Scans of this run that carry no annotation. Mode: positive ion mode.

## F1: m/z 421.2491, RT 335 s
```
110.071 : 100.0
120.054 : 20.1
124.071 : 20.6
129.103 : 20.6
132.044 : 26.8
134.060 : 17.0
161.086 : 18.6
174.052 : 19.1
262.181 : 17.0
271.850 : 28.9
276.176 : 46.9
282.165 : 24.7
284.191 : 18.6
289.174 : 23.7
290.172 : 20.1
290.679 : 28.9
298.064 : 17.0
307.675 : 26.8
310.165 : 20.1
313.166 : 16.0
319.193 : 19.1
324.158 : 34.0
327.197 : 17.5
331.166 : 21.1
336.199 : 20.1
342.143 : 18.0
352.197 : 16.0
356.226 : 22.2
366.667 : 19.6
367.197 : 22.7
384.244 : 21.1
393.267 : 16.5
393.457 : 21.1
403.164 : 20.6
419.210 : 18.0
421.251 : 19.6
```

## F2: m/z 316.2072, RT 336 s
```
102.087 : 86.7
103.091 : 8.8
110.070 : 4.2
115.050 : 2.3
123.114 : 5.6
124.112 : 2.5
128.097 : 2.6
257.070 : 1.9
316.210 : 100.0
```

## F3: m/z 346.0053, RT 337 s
```
95.056 : 9.7
97.072 : 56.9
97.970 : 11.2
99.085 : 3.1
99.935 : 3.7
101.960 : 9.2
111.085 : 10.5
112.002 : 3.3
112.099 : 100.0
114.965 : 7.7
115.973 : 25.5
116.986 : 9.7
118.953 : 9.7
134.026 : 9.7
135.022 : 3.5
143.970 : 8.3
145.100 : 9.4
146.002 : 6.8
146.067 : 9.4
146.996 : 12.1
150.966 : 11.4
157.016 : 11.9
176.005 : 9.4
258.027 : 23.7
259.041 : 12.3
260.021 : 9.0
278.228 : 5.7
285.029 : 7.5
286.849 : 3.1
301.834 : 4.6
302.026 : 51.4
303.021 : 11.6
303.112 : 8.6
304.020 : 9.0
304.362 : 3.7
327.213 : 3.3
```

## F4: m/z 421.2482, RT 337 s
```
103.052 : 60.5
109.039 : 75.0
110.066 : 100.0
111.070 : 69.7
112.078 : 36.8
120.081 : 59.2
136.075 : 60.5
142.084 : 64.5
160.857 : 60.5
275.161 : 42.1
286.142 : 61.9
301.354 : 35.5
309.181 : 34.2
322.190 : 36.8
330.127 : 63.1
331.160 : 54.0
338.048 : 43.4
338.220 : 39.5
339.215 : 38.2
341.177 : 56.6
342.122 : 46.0
348.052 : 48.7
370.199 : 36.8
378.209 : 35.5
394.212 : 51.3
394.379 : 32.9
399.176 : 40.8
403.235 : 47.4
408.160 : 42.1
```

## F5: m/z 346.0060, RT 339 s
```
95.048 : 9.7
96.059 : 7.9
97.072 : 20.1
98.078 : 11.6
99.081 : 10.6
101.953 : 8.7
106.082 : 8.9
111.030 : 4.3
111.100 : 18.0
111.960 : 3.9
112.101 : 41.6
113.033 : 3.9
115.977 : 7.9
132.945 : 10.6
132.991 : 8.3
145.984 : 7.2
157.018 : 8.1
171.040 : 8.1
173.997 : 2.3
257.838 : 3.1
258.023 : 35.2
259.035 : 12.0
261.156 : 6.2
300.018 : 13.0
302.019 : 100.0
303.011 : 17.8
304.039 : 3.9
304.857 : 3.7
307.096 : 5.0
309.723 : 3.5
312.188 : 2.5
329.099 : 7.0
331.171 : 5.8
332.148 : 6.6
346.003 : 13.5
```

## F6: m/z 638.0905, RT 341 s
```
114.047 : 5.6
116.067 : 2.9
132.068 : 13.2
143.078 : 2.1
287.040 : 2.6
293.098 : 100.0
294.100 : 18.4
295.091 : 2.1
296.093 : 2.7
320.108 : 2.1
346.007 : 12.3
347.020 : 6.9
349.015 : 5.6
391.228 : 2.2
```

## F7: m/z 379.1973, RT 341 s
```
98.053 : 37.1
110.065 : 31.9
112.093 : 25.1
116.066 : 100.0
120.077 : 51.8
127.090 : 17.5
159.087 : 22.7
170.054 : 21.1
264.204 : 17.5
265.159 : 22.3
282.150 : 13.5
308.179 : 22.7
312.670 : 17.5
322.189 : 21.5
330.284 : 19.9
330.668 : 14.7
331.658 : 14.7
332.155 : 13.5
334.203 : 27.5
344.030 : 19.1
350.218 : 15.1
370.207 : 16.7
371.196 : 13.5
```

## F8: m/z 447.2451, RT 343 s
```
102.101 : 27.2
105.062 : 47.2
109.057 : 27.2
110.073 : 35.5
121.087 : 23.9
129.097 : 23.3
131.082 : 26.1
161.082 : 23.3
180.094 : 23.3
270.169 : 22.8
285.158 : 23.3
293.104 : 25.0
298.099 : 25.0
299.683 : 25.6
310.159 : 26.7
312.212 : 28.9
316.152 : 36.1
317.181 : 41.7
326.108 : 23.9
328.677 : 100.0
329.182 : 33.3
330.177 : 26.1
330.660 : 46.1
331.173 : 30.0
333.204 : 26.1
334.193 : 22.8
346.205 : 55.0
347.013 : 27.8
384.233 : 32.8
387.264 : 24.4
441.261 : 25.0
```

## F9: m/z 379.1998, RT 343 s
```
96.075 : 30.1
98.058 : 27.3
110.067 : 30.1
111.099 : 32.9
112.080 : 74.8
116.066 : 100.0
117.056 : 42.7
120.083 : 51.8
259.167 : 25.2
264.055 : 37.1
264.182 : 29.4
266.149 : 23.1
274.166 : 28.7
282.147 : 40.6
285.152 : 31.5
307.119 : 22.4
311.178 : 23.8
320.141 : 42.7
328.673 : 28.0
329.173 : 39.2
338.177 : 23.8
349.189 : 73.4
355.170 : 28.7
359.829 : 36.4
370.198 : 89.5
371.199 : 39.2
```

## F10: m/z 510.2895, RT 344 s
```
99.085 : 11.3
106.060 : 13.5
110.074 : 45.6
111.058 : 20.1
251.115 : 15.0
263.989 : 5.8
276.136 : 8.4
284.155 : 7.3
295.068 : 7.7
309.152 : 15.0
324.147 : 21.2
325.123 : 5.5
332.169 : 16.4
348.024 : 9.9
351.117 : 11.7
373.245 : 19.0
374.257 : 8.8
375.111 : 13.9
392.893 : 7.7
395.839 : 5.1
421.195 : 15.3
421.679 : 4.7
422.250 : 12.8
434.053 : 7.7
444.124 : 5.8
446.257 : 12.0
452.758 : 20.8
472.252 : 10.2
473.271 : 10.2
491.386 : 6.2
492.291 : 29.9
494.265 : 13.1
510.296 : 100.0
```

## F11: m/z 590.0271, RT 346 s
```
102.048 : 28.2
103.047 : 20.6
108.074 : 15.2
110.078 : 25.3
111.069 : 12.1
113.069 : 14.6
115.085 : 15.8
120.078 : 100.0
124.032 : 25.6
129.105 : 21.7
259.085 : 13.5
268.142 : 15.2
304.091 : 13.8
307.144 : 15.5
330.098 : 13.5
335.146 : 12.1
337.159 : 30.7
358.248 : 13.5
366.275 : 12.4
369.123 : 19.2
382.152 : 12.7
409.119 : 12.4
424.315 : 12.4
455.205 : 18.3
487.297 : 16.3
496.604 : 12.1
497.193 : 30.2
505.302 : 11.8
518.795 : 13.0
533.984 : 15.8
534.349 : 12.1
569.311 : 12.4
570.236 : 13.0
575.235 : 16.3
577.312 : 19.7
577.625 : 16.3
```

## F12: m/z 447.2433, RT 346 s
```
105.060 : 31.0
120.080 : 38.1
126.056 : 35.7
132.074 : 34.9
146.067 : 32.5
170.056 : 32.5
264.040 : 33.3
276.196 : 30.2
285.181 : 35.7
301.675 : 42.8
306.097 : 38.1
309.179 : 34.9
310.684 : 42.8
311.680 : 32.5
312.187 : 35.7
328.683 : 32.5
329.194 : 100.0
330.662 : 73.0
331.040 : 43.7
333.183 : 36.5
334.180 : 32.5
336.160 : 38.9
339.194 : 72.2
351.194 : 39.7
352.210 : 32.5
353.190 : 48.4
370.232 : 38.9
392.747 : 40.5
399.181 : 31.0
426.221 : 39.7
440.207 : 31.7
441.331 : 38.1
442.321 : 34.1
```

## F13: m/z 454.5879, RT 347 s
```
102.047 : 24.3
104.048 : 49.1
109.067 : 22.5
120.073 : 27.8
121.076 : 55.6
129.096 : 100.0
130.080 : 23.1
132.077 : 22.5
146.046 : 26.6
275.168 : 24.3
278.098 : 27.2
279.099 : 19.5
280.100 : 20.1
281.145 : 23.1
285.225 : 22.5
311.125 : 20.7
313.159 : 24.3
314.193 : 20.7
317.152 : 27.2
344.208 : 20.7
376.216 : 22.5
384.285 : 18.9
416.218 : 42.0
417.226 : 34.9
418.245 : 27.2
448.223 : 20.1
```

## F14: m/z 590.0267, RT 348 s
```
98.022 : 14.0
102.057 : 7.2
103.052 : 19.8
110.070 : 39.1
112.093 : 10.9
120.076 : 100.0
121.086 : 14.7
129.100 : 9.7
150.022 : 8.5
167.038 : 8.9
260.064 : 8.1
269.119 : 8.5
273.155 : 7.2
337.150 : 9.2
338.162 : 6.6
354.175 : 12.5
356.160 : 9.6
382.168 : 10.8
408.136 : 6.6
421.080 : 7.2
440.083 : 7.9
452.175 : 7.3
480.170 : 8.6
492.723 : 7.2
496.594 : 9.7
497.192 : 19.0
497.359 : 10.2
504.774 : 8.5
517.276 : 6.7
519.252 : 7.8
536.937 : 7.0
542.022 : 9.7
543.525 : 6.8
566.270 : 8.6
577.088 : 6.9
582.953 : 8.5
```

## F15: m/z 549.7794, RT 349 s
```
97.080 : 5.5
102.053 : 4.8
110.072 : 100.0
111.070 : 9.2
121.074 : 5.4
130.061 : 8.9
131.077 : 9.0
133.046 : 4.9
165.080 : 5.6
171.080 : 5.2
176.120 : 4.8
247.972 : 5.3
283.139 : 5.0
288.195 : 5.8
296.144 : 28.4
297.153 : 7.0
299.102 : 9.3
310.170 : 5.0
324.143 : 17.6
325.153 : 4.5
328.125 : 11.0
329.125 : 4.3
346.013 : 10.6
347.016 : 8.2
383.218 : 4.9
411.229 : 5.9
431.732 : 6.3
432.215 : 5.5
435.144 : 4.7
505.251 : 6.5
512.732 : 5.8
522.095 : 4.7
538.753 : 4.5
543.348 : 4.8
```

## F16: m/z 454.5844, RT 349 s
```
91.037 : 26.0
101.057 : 24.9
103.049 : 69.2
105.061 : 21.3
106.040 : 24.9
120.082 : 100.0
129.105 : 43.2
130.052 : 29.6
130.103 : 27.2
139.119 : 32.0
276.159 : 20.7
281.118 : 26.0
299.942 : 20.7
301.198 : 20.7
302.016 : 27.2
317.153 : 30.2
318.161 : 72.8
324.699 : 38.5
349.175 : 21.3
366.194 : 29.0
386.188 : 32.0
396.706 : 21.3
412.134 : 23.7
416.243 : 31.4
417.226 : 20.7
421.723 : 30.8
437.180 : 21.3
```

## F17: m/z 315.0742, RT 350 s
```
91.047 : 2.5
98.021 : 2.9
99.088 : 4.7
102.088 : 34.2
110.072 : 2.1
112.043 : 3.6
116.030 : 1.4
120.078 : 3.8
123.116 : 3.3
127.107 : 1.2
130.098 : 4.4
133.054 : 3.9
250.195 : 3.8
257.081 : 3.8
263.177 : 3.5
271.090 : 1.4
280.159 : 2.8
290.197 : 1.3
313.069 : 2.9
313.368 : 1.3
315.077 : 100.0
```

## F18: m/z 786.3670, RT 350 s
```
98.016 : 58.5
112.102 : 44.1
113.058 : 57.1
234.927 : 53.2
258.170 : 54.5
262.140 : 53.2
273.123 : 45.5
293.112 : 41.5
312.170 : 42.8
327.177 : 42.8
328.167 : 44.1
337.144 : 48.0
347.024 : 74.0
369.022 : 59.7
439.093 : 45.5
462.255 : 41.5
473.186 : 48.0
504.224 : 44.1
513.314 : 59.7
568.285 : 39.0
574.286 : 64.9
598.367 : 45.5
610.130 : 74.0
624.338 : 50.6
626.150 : 55.8
630.866 : 54.5
631.289 : 58.5
676.951 : 41.5
681.382 : 49.4
688.018 : 40.3
690.011 : 42.8
690.999 : 84.4
692.020 : 100.0
732.617 : 50.6
749.249 : 90.9
781.007 : 50.6
```

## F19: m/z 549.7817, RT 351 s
```
91.053 : 3.8
93.032 : 7.1
97.070 : 6.0
110.070 : 100.0
111.086 : 4.5
112.091 : 4.7
121.043 : 7.0
135.007 : 4.0
159.102 : 9.4
175.050 : 3.9
268.221 : 3.6
279.113 : 3.7
296.145 : 9.5
297.164 : 3.4
300.114 : 5.2
302.030 : 12.0
305.152 : 4.5
316.123 : 9.0
324.149 : 19.0
325.143 : 6.3
328.142 : 4.3
341.077 : 4.0
346.007 : 46.9
367.704 : 4.0
397.776 : 4.1
445.146 : 3.6
453.168 : 10.1
472.737 : 4.0
473.253 : 4.2
481.259 : 4.3
488.334 : 3.9
512.707 : 3.6
541.260 : 3.7
542.780 : 3.6
546.240 : 3.6
549.785 : 93.8
```

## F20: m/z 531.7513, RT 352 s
```
100.027 : 48.8
103.044 : 41.7
106.044 : 47.6
110.067 : 85.7
120.080 : 41.7
130.050 : 44.1
131.986 : 44.1
159.961 : 44.1
286.160 : 53.6
293.080 : 44.1
302.022 : 100.0
306.160 : 53.6
320.158 : 42.9
365.211 : 44.1
368.010 : 41.7
398.906 : 48.8
399.192 : 41.7
405.106 : 56.0
421.228 : 53.6
422.256 : 39.3
430.163 : 45.2
439.042 : 47.6
441.202 : 69.0
449.315 : 47.6
457.232 : 46.4
469.886 : 46.4
487.239 : 46.4
498.888 : 45.2
501.753 : 47.6
503.239 : 51.2
503.759 : 47.6
510.234 : 39.3
514.253 : 53.6
515.452 : 40.5
522.709 : 46.4
523.738 : 48.8
```

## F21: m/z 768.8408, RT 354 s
```
113.063 : 25.5
120.080 : 22.8
274.096 : 22.2
283.110 : 15.9
284.085 : 16.5
286.125 : 18.6
287.111 : 14.7
293.089 : 23.1
296.135 : 23.4
302.091 : 21.3
314.187 : 28.2
320.115 : 26.7
331.130 : 18.3
331.222 : 19.8
352.122 : 17.4
354.169 : 28.5
357.113 : 24.3
370.156 : 14.7
371.199 : 28.2
373.145 : 17.1
388.236 : 25.5
403.179 : 17.7
429.236 : 15.0
430.652 : 14.4
445.253 : 100.0
460.181 : 31.2
461.186 : 25.8
471.457 : 15.9
484.175 : 16.5
574.280 : 55.5
645.315 : 80.4
646.345 : 23.1
675.823 : 36.9
676.319 : 54.9
758.270 : 18.0
758.405 : 21.6
```

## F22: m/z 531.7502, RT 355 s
```
105.061 : 32.0
106.050 : 28.7
110.061 : 100.0
115.082 : 45.9
116.066 : 22.9
154.044 : 33.6
157.130 : 37.7
259.969 : 30.3
278.118 : 41.8
281.986 : 29.5
285.081 : 23.8
293.118 : 26.2
294.057 : 26.2
311.202 : 27.9
317.036 : 28.7
319.171 : 27.0
323.655 : 32.0
326.192 : 29.5
330.174 : 80.3
333.192 : 33.6
345.024 : 27.9
345.196 : 27.9
346.005 : 64.7
363.013 : 30.3
364.978 : 44.3
367.942 : 24.6
394.168 : 30.3
421.188 : 48.4
432.872 : 30.3
440.205 : 31.1
487.735 : 25.4
489.977 : 22.9
491.231 : 41.0
515.234 : 27.9
522.737 : 45.1
523.250 : 36.0
```

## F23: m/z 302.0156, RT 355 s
```
92.050 : 19.6
102.979 : 8.8
103.052 : 100.0
105.047 : 22.7
110.074 : 32.5
113.959 : 12.4
115.047 : 39.2
118.062 : 19.6
120.070 : 20.6
121.082 : 18.0
133.053 : 13.9
202.176 : 18.6
268.112 : 20.6
283.161 : 12.4
285.125 : 37.6
295.157 : 17.0
300.195 : 21.7
300.355 : 6.7
```

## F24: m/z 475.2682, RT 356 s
```
96.037 : 14.9
110.071 : 12.4
111.070 : 14.5
112.097 : 29.8
115.078 : 17.0
116.063 : 24.5
120.080 : 13.1
143.037 : 13.1
157.186 : 13.1
260.135 : 11.0
272.141 : 13.1
279.117 : 13.1
282.201 : 11.7
293.082 : 12.8
301.093 : 11.0
309.158 : 12.8
316.119 : 16.7
337.278 : 13.5
357.718 : 100.0
358.215 : 61.0
368.210 : 9.9
371.949 : 13.5
376.164 : 11.7
379.957 : 13.1
380.224 : 10.3
389.670 : 13.8
411.220 : 11.0
413.874 : 18.4
415.226 : 12.4
425.262 : 11.3
449.735 : 15.2
```

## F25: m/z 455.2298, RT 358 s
```
103.042 : 10.7
104.051 : 15.1
110.075 : 78.1
111.097 : 11.0
120.075 : 100.0
129.098 : 8.8
130.111 : 13.5
251.813 : 11.0
257.151 : 9.1
267.183 : 11.9
270.132 : 13.5
285.152 : 17.9
286.140 : 21.9
331.193 : 24.5
339.075 : 13.8
378.138 : 10.0
382.239 : 14.1
393.281 : 14.1
414.190 : 25.1
415.170 : 9.7
415.271 : 9.4
420.176 : 16.3
426.244 : 10.7
429.134 : 8.8
432.194 : 55.2
433.191 : 22.9
437.200 : 16.6
446.294 : 9.4
```

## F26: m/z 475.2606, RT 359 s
```
97.063 : 17.1
102.040 : 25.4
103.053 : 24.9
113.071 : 19.2
120.040 : 20.2
142.072 : 10.9
282.178 : 13.0
308.179 : 35.2
326.922 : 22.8
331.050 : 18.7
345.990 : 15.5
357.109 : 12.4
357.435 : 9.8
357.724 : 100.0
358.216 : 52.8
358.703 : 19.7
359.713 : 13.0
366.971 : 20.7
380.243 : 16.1
392.327 : 11.4
395.697 : 23.8
398.238 : 20.7
400.294 : 11.4
402.101 : 15.0
430.711 : 26.4
431.969 : 11.4
457.717 : 24.9
459.346 : 12.4
460.155 : 18.1
470.712 : 18.7
```

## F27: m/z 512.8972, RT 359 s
```
101.078 : 9.6
110.063 : 21.1
114.058 : 10.1
116.062 : 9.9
120.072 : 13.6
129.087 : 13.6
130.059 : 9.2
226.156 : 11.5
256.119 : 10.6
275.114 : 11.0
279.146 : 11.0
299.133 : 20.2
312.202 : 11.3
313.109 : 14.6
314.181 : 9.2
315.141 : 12.0
331.130 : 11.3
346.012 : 9.6
351.005 : 10.1
367.139 : 9.4
372.187 : 23.0
388.233 : 21.8
416.208 : 10.1
421.156 : 14.1
428.231 : 9.4
433.381 : 9.6
445.243 : 100.0
445.778 : 11.0
446.161 : 13.4
465.237 : 9.6
481.234 : 9.9
493.117 : 9.9
497.185 : 10.1
506.186 : 11.7
510.299 : 15.3
510.415 : 11.3
```

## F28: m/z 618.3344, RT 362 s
```
96.076 : 30.5
101.073 : 36.9
112.075 : 37.6
123.044 : 36.9
129.097 : 48.9
130.084 : 31.9
261.117 : 31.9
263.109 : 26.9
289.160 : 30.5
296.139 : 29.8
315.189 : 29.8
324.165 : 28.4
331.041 : 28.4
333.216 : 54.6
337.159 : 29.1
345.158 : 29.8
345.995 : 48.2
347.301 : 28.4
347.994 : 26.9
353.177 : 37.6
356.214 : 28.4
378.696 : 36.2
394.269 : 31.9
407.814 : 28.4
418.317 : 26.2
442.745 : 36.2
481.280 : 31.2
509.243 : 27.7
520.135 : 26.9
529.053 : 27.7
553.875 : 28.4
562.362 : 37.6
564.349 : 26.9
580.359 : 100.0
581.324 : 56.0
597.312 : 30.5
```

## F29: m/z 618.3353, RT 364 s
```
95.058 : 14.4
101.063 : 12.1
109.978 : 10.1
112.029 : 15.3
121.086 : 10.4
126.055 : 12.7
130.101 : 11.8
132.086 : 11.8
261.161 : 22.2
296.976 : 14.1
298.145 : 15.0
302.023 : 21.9
325.206 : 12.1
333.276 : 10.7
334.200 : 21.6
335.186 : 15.6
353.161 : 15.0
355.150 : 24.8
371.214 : 13.0
407.225 : 11.0
469.956 : 10.1
481.265 : 20.5
491.891 : 11.5
521.276 : 15.3
531.335 : 11.2
537.223 : 10.7
562.305 : 16.4
580.341 : 100.0
581.351 : 10.7
594.987 : 15.0
602.133 : 9.8
618.336 : 94.0
```

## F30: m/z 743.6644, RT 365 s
```
104.048 : 29.2
110.068 : 100.0
120.073 : 93.5
125.053 : 29.2
254.161 : 32.5
269.112 : 29.2
293.116 : 30.5
296.905 : 26.0
312.983 : 28.6
329.163 : 28.6
336.705 : 34.4
343.177 : 29.9
365.180 : 26.6
379.130 : 30.5
421.175 : 26.6
421.247 : 31.8
428.712 : 28.6
444.169 : 27.3
483.246 : 27.9
489.389 : 28.6
497.188 : 46.8
500.264 : 29.9
504.315 : 27.9
505.760 : 26.6
527.258 : 27.3
570.354 : 27.3
578.274 : 29.2
604.072 : 27.9
648.001 : 35.1
661.357 : 27.9
680.886 : 44.8
690.837 : 29.2
690.996 : 65.0
704.334 : 26.6
732.290 : 39.6
732.651 : 29.2
```

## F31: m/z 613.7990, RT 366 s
```
110.068 : 100.0
120.083 : 27.1
140.075 : 10.5
143.114 : 17.5
267.106 : 18.7
269.137 : 12.4
295.114 : 11.6
296.115 : 11.7
306.122 : 11.7
312.161 : 21.0
314.146 : 15.8
320.121 : 15.7
323.149 : 17.1
327.233 : 18.7
329.192 : 57.6
332.146 : 11.2
355.233 : 14.1
366.149 : 10.1
386.166 : 18.8
400.674 : 10.4
409.188 : 10.8
414.257 : 13.0
416.228 : 95.1
468.193 : 10.1
482.725 : 16.4
483.239 : 14.2
518.242 : 17.6
523.246 : 12.4
524.239 : 16.3
531.250 : 68.6
532.260 : 15.5
553.752 : 27.2
602.791 : 30.8
603.287 : 21.8
603.772 : 11.6
```

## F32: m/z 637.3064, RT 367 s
```
104.052 : 6.1
105.068 : 2.4
110.064 : 17.2
115.085 : 9.1
132.061 : 15.8
155.083 : 6.2
157.126 : 4.2
160.062 : 5.3
271.111 : 3.6
278.132 : 3.3
282.142 : 2.9
293.097 : 100.0
294.102 : 8.3
295.100 : 5.8
316.152 : 2.4
323.129 : 2.6
327.263 : 2.4
339.246 : 3.0
343.164 : 3.6
346.004 : 3.7
401.203 : 4.5
408.167 : 2.8
422.205 : 3.3
439.170 : 2.7
446.690 : 2.9
456.232 : 5.0
532.250 : 5.5
577.332 : 2.7
579.263 : 2.5
580.333 : 2.8
591.800 : 2.6
621.285 : 2.5
632.556 : 3.7
633.018 : 3.5
634.321 : 2.5
634.865 : 3.9
```

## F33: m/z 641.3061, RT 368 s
```
95.055 : 9.3
104.050 : 23.1
110.066 : 9.5
115.077 : 16.5
127.090 : 9.7
132.060 : 19.4
134.050 : 9.3
145.092 : 11.2
289.116 : 10.9
293.091 : 100.0
294.099 : 46.5
295.106 : 20.3
310.142 : 9.5
320.676 : 9.3
326.152 : 15.5
337.173 : 8.7
341.118 : 8.7
347.015 : 26.9
353.176 : 10.7
357.183 : 10.1
364.180 : 9.5
381.194 : 16.9
399.191 : 10.5
400.186 : 12.0
401.216 : 15.7
419.153 : 12.0
426.159 : 8.9
435.732 : 11.6
482.232 : 10.1
487.372 : 8.7
534.750 : 8.9
540.998 : 13.6
594.281 : 8.7
622.448 : 9.9
631.804 : 9.7
636.802 : 14.3
```

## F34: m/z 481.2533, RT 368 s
```
102.049 : 24.9
106.059 : 37.7
110.068 : 21.9
121.037 : 21.2
125.074 : 17.2
130.077 : 18.2
132.066 : 21.9
269.117 : 24.2
270.127 : 18.5
271.097 : 22.6
282.152 : 49.8
282.243 : 18.9
288.126 : 20.5
293.093 : 19.5
310.127 : 23.9
324.138 : 30.6
326.168 : 42.7
334.656 : 19.5
335.180 : 17.5
350.136 : 20.5
379.308 : 16.5
388.195 : 38.7
391.725 : 16.8
398.692 : 15.5
401.297 : 15.8
408.231 : 22.9
409.193 : 32.7
416.183 : 48.5
416.734 : 21.2
454.246 : 19.9
465.249 : 100.0
```

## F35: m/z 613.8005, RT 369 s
```
110.071 : 100.0
120.078 : 71.2
143.114 : 11.9
267.115 : 12.3
285.135 : 14.4
313.129 : 11.3
315.134 : 14.3
323.152 : 22.7
327.236 : 24.6
329.190 : 55.2
330.188 : 20.9
332.162 : 11.3
355.225 : 15.8
382.186 : 22.6
386.145 : 11.6
414.167 : 9.7
416.219 : 94.7
417.226 : 10.0
424.684 : 9.7
442.261 : 16.9
465.197 : 10.2
474.216 : 11.5
483.227 : 11.7
488.717 : 9.7
518.230 : 10.7
531.249 : 52.4
532.244 : 21.8
553.268 : 24.3
589.280 : 9.5
602.789 : 26.9
603.296 : 14.1
603.792 : 13.0
```

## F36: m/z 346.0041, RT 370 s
```
90.946 : 4.7
97.068 : 6.1
97.913 : 2.3
98.069 : 9.3
99.085 : 5.9
101.962 : 9.4
102.940 : 6.1
104.076 : 3.9
105.031 : 6.1
109.055 : 4.4
110.977 : 5.0
111.089 : 15.8
112.098 : 43.1
113.091 : 4.1
113.991 : 3.6
114.106 : 7.3
114.918 : 2.7
115.005 : 3.7
116.992 : 3.4
126.987 : 5.0
128.985 : 5.6
131.035 : 8.6
131.959 : 4.4
133.991 : 5.4
142.993 : 5.9
145.998 : 8.8
160.011 : 3.1
172.032 : 9.6
228.244 : 2.3
258.025 : 20.0
259.026 : 15.8
260.032 : 6.3
260.996 : 5.6
302.021 : 100.0
303.017 : 25.2
346.005 : 8.6
```

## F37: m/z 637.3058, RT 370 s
```
84.027 : 2.2
100.046 : 2.4
102.048 : 3.7
104.049 : 5.2
110.071 : 8.0
111.065 : 2.6
114.057 : 2.6
114.918 : 4.8
115.083 : 5.6
127.079 : 2.2
129.063 : 2.7
132.060 : 14.6
156.085 : 2.1
293.095 : 100.0
294.100 : 13.5
295.099 : 2.8
330.157 : 3.1
332.727 : 2.7
346.996 : 2.5
348.713 : 2.2
355.159 : 3.0
359.142 : 2.5
383.179 : 2.6
401.182 : 2.9
419.210 : 2.5
437.207 : 2.2
455.235 : 3.0
468.207 : 2.4
500.254 : 3.0
514.227 : 2.1
523.265 : 3.7
542.285 : 4.6
553.617 : 3.0
562.304 : 2.2
586.995 : 3.2
622.331 : 2.2
```

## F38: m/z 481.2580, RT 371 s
```
104.055 : 17.6
120.074 : 100.0
125.082 : 16.9
127.083 : 55.8
130.059 : 30.2
269.132 : 27.2
270.120 : 19.6
288.202 : 23.3
316.149 : 23.9
325.215 : 25.9
326.188 : 42.8
334.658 : 40.9
351.655 : 16.6
354.219 : 16.9
377.258 : 15.9
388.193 : 76.1
389.201 : 25.6
393.272 : 19.6
408.222 : 25.2
409.211 : 54.8
410.190 : 16.6
416.198 : 21.9
419.235 : 17.9
425.221 : 22.6
457.245 : 16.6
464.679 : 18.3
465.247 : 58.8
469.121 : 16.6
```

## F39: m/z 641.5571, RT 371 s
```
104.062 : 9.1
109.086 : 7.6
110.067 : 7.7
115.080 : 10.8
127.049 : 8.2
129.059 : 6.7
157.130 : 8.1
160.049 : 8.4
210.941 : 8.7
229.062 : 8.4
278.121 : 8.2
286.189 : 12.6
293.096 : 100.0
294.105 : 29.4
302.124 : 7.9
343.150 : 8.1
347.019 : 8.9
366.170 : 7.1
383.174 : 8.7
420.166 : 7.7
433.655 : 7.4
436.227 : 7.2
456.208 : 10.8
471.883 : 7.1
473.156 : 7.1
480.250 : 10.4
495.684 : 7.2
508.745 : 8.1
511.240 : 7.1
519.928 : 9.7
552.913 : 8.9
563.234 : 7.6
577.039 : 7.7
600.346 : 6.9
609.285 : 9.2
636.559 : 8.1
```

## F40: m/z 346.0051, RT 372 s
```
95.059 : 14.2
96.056 : 7.0
97.077 : 19.4
98.082 : 3.1
99.087 : 10.1
100.957 : 4.3
111.089 : 28.1
112.095 : 53.1
113.104 : 7.0
113.900 : 2.2
114.084 : 4.8
114.982 : 3.1
116.959 : 6.9
125.978 : 5.4
126.833 : 3.5
127.968 : 6.7
130.953 : 7.6
136.998 : 5.0
146.009 : 4.4
150.982 : 12.6
156.988 : 2.3
172.012 : 5.4
186.018 : 3.5
190.031 : 5.4
213.026 : 3.4
230.992 : 5.9
248.003 : 2.2
258.031 : 51.5
299.301 : 2.1
301.011 : 3.5
302.017 : 100.0
302.358 : 2.8
303.029 : 27.7
307.259 : 2.8
325.028 : 3.7
```

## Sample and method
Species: Homo sapiens
MS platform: micrOTOF-Q II
Study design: Cells infected with SARS-CoV-2 are studied by metabolomics and lipidomics using HPLC-MS to find biomarkers of the inflammatory condition.
Title: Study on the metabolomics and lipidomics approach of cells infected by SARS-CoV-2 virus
